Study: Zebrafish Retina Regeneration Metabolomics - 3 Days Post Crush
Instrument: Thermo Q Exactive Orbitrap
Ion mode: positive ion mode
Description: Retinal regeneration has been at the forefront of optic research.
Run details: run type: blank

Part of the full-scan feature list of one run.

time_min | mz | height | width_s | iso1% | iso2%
0.08 | 185.116 | 5.6e4 | 15 | - | -
0.10 | 302.269 | 2.4e4 | 7 | - | -
0.13 | 264.253 | 3.2e4 | 18 | - | -
0.13 | 174.992 | 3.0e4 | 6 | - | -
0.13 | 388.253 | 3.0e4 | 14 | - | -
0.13 | 306.272 | 2.6e4 | 13 | - | -
0.17 | 426.324 | 4.1e4 | 40 | - | -
0.17 | 126.022 | 3.2e4 | 31 | - | -
0.18 | 308.279 | 3.1e4 | 13 | - | -
0.18 | 614.483 | 3.0e4 | 15 | - | -
0.18 | 151.148 | 2.6e4 | 8 | - | -
0.20 | 195.110 | 3.7e4 | 7 | - | -
0.20 | 663.453 | 3.2e4 | 12 | - | -
0.20 | 116.096 | 3.1e4 | 5 | - | -
0.20 | 178.123 | 2.8e4 | 7 | - | -
0.20 | 115.123 | 2.7e4 | 13 | - | -
0.20 | 214.253 | 2.5e4 | 7 | - | -
0.22 | 227.164 | 4.6e4 | 28 | - | -
0.22 | 180.175 | 3.8e4 | 7 | - | -
0.24 | 338.230 | 3.7e4 | 17 | - | -
0.24 | 251.164 | 3.4e4 | 16 | - | -
0.24 | 168.065 | 3.4e4 | 9 | - | -
0.24 | 156.102 | 3.1e4 | 7 | - | -
0.25 | 271.226 | 3.6e4 | 20 | - | -
0.25 | 123.044 | 3.2e4 | 7 | - | -
0.25 | 115.070 | 2.5e4 | 15 | - | -
0.29 | 205.159 | 3.6e4 | 10 | - | -
0.29 | 210.979 | 3.6e4 | 21 | - | -
0.29 | 187.096 | 3.1e4 | 19 | - | -
0.29 | 371.315 | 3.0e4 | 7 | - | -
0.29 | 213.148 | 2.5e4 | 8 | - | -
0.31 | 300.900 | 3.1e4 | 7 | - | -
0.32 | 137.060 | 3.0e4 | 13 | - | -
0.34 | 224.149 | 2.9e4 | 12 | - | -
0.36 | 214.188 | 4.5e4 | 63 | - | -
0.36 | 106.065 | 3.4e4 | 18 | - | -
0.36 | 184.073 | 3.3e4 | 12 | - | -
0.36 | 436.253 | 3.2e4 | 17 | - | -
0.36 | 302.269 | 3.2e4 | 24 | - | -
0.36 | 90.064 | 2.7e4 | 14 | - | -
0.38 | 74.069 | 3.5e4 | 22 | - | -
0.38 | 550.217 | 3.2e4 | 7 | - | -
0.38 | 194.190 | 3.2e4 | 8 | - | -
0.38 | 81.045 | 2.9e4 | 14 | - | -
0.38 | 148.089 | 2.8e4 | 10 | - | -
0.39 | 195.110 | 3.9e4 | 18 | - | -
0.39 | 177.127 | 3.8e4 | 13 | - | -
0.39 | 345.062 | 2.9e4 | 16 | - | -
0.41 | 122.110 | 5.0e4 | 32 | - | -
0.41 | 253.216 | 3.8e4 | 26 | - | -
0.41 | 122.114 | 3.6e4 | 19 | - | -
0.41 | 206.121 | 3.5e4 | 7 | - | -
0.41 | 85.065 | 3.4e4 | 15 | - | -
0.41 | 240.232 | 2.7e4 | 13 | - | -
0.43 | 198.221 | 3.7e4 | 30 | - | -
0.43 | 291.253 | 3.3e4 | 12 | - | -
0.43 | 239.200 | 3.3e4 | 12 | - | -
0.43 | 512.415 | 3.2e4 | 13 | - | -
0.45 | 330.008 | 3.7e4 | 13 | - | -
0.45 | 285.952 | 3.7e4 | 10 | - | -
0.46 | 122.060 | 4.8e4 | 6 | - | -
0.46 | 116.097 | 2.7e4 | 13 | - | -
0.48 | 251.200 | 3.8e4 | 17 | - | -
0.48 | 213.148 | 3.5e4 | 6 | - | -
0.52 | 334.303 | 3.6e4 | 48 | - | -
0.52 | 178.122 | 3.4e4 | 18 | - | -
0.52 | 126.111 | 3.1e4 | 8 | - | -
0.52 | 120.081 | 2.9e4 | 21 | - | -
0.53 | 240.131 | 3.9e4 | 29 | - | -
0.53 | 213.148 | 3.8e4 | 9 | - | -
0.53 | 110.060 | 3.7e4 | 10 | - | -
0.55 | 201.123 | 2.8e4 | 9 | - | -
0.57 | 139.050 | 4.2e4 | 13 | - | -
0.57 | 204.123 | 3.2e4 | 10 | - | -
0.57 | 345.180 | 3.0e4 | 6 | - | -
0.59 | 97.040 | 3.3e4 | 15 | - | -
0.60 | 72.081 | 3.5e4 | 5 | - | -
0.60 | 99.044 | 2.9e4 | 4 | - | -
0.62 | 156.102 | 3.4e4 | 17 | - | -
0.62 | 269.247 | 3.1e4 | 19 | - | -
0.64 | 371.315 | 3.2e4 | 8 | - | -
0.66 | 149.045 | 5.7e4 | 6 | - | -
0.66 | 224.063 | 5.0e4 | 4 | - | -
0.66 | 172.141 | 4.1e4 | 15 | - | -
0.67 | 299.061 | 5.4e4 | 13 | - | -
0.67 | 281.050 | 4.3e4 | 5 | - | -
0.67 | 436.253 | 3.0e4 | 13 | - | -
0.67 | 150.091 | 2.9e4 | 14 | - | -
0.69 | 115.112 | 5.3e4 | 5 | - | -
0.69 | 183.080 | 4.8e4 | 32 | - | -
0.69 | 191.128 | 4.2e4 | 51 | - | -
0.69 | 264.253 | 3.6e4 | 20 | - | -
0.71 | 174.084 | 4.2e4 | 36 | - | -
0.71 | 217.158 | 4.1e4 | 25 | - | -
0.73 | 200.164 | 5.3e4 | 20 | - | -
0.73 | 333.334 | 4.3e4 | 43 | - | -
0.73 | 227.164 | 4.2e4 | 15 | - | -
0.73 | 271.226 | 4.2e4 | 19 | - | -
0.73 | 217.112 | 4.1e4 | 40 | - | -
0.73 | 345.180 | 3.9e4 | 9 | - | -
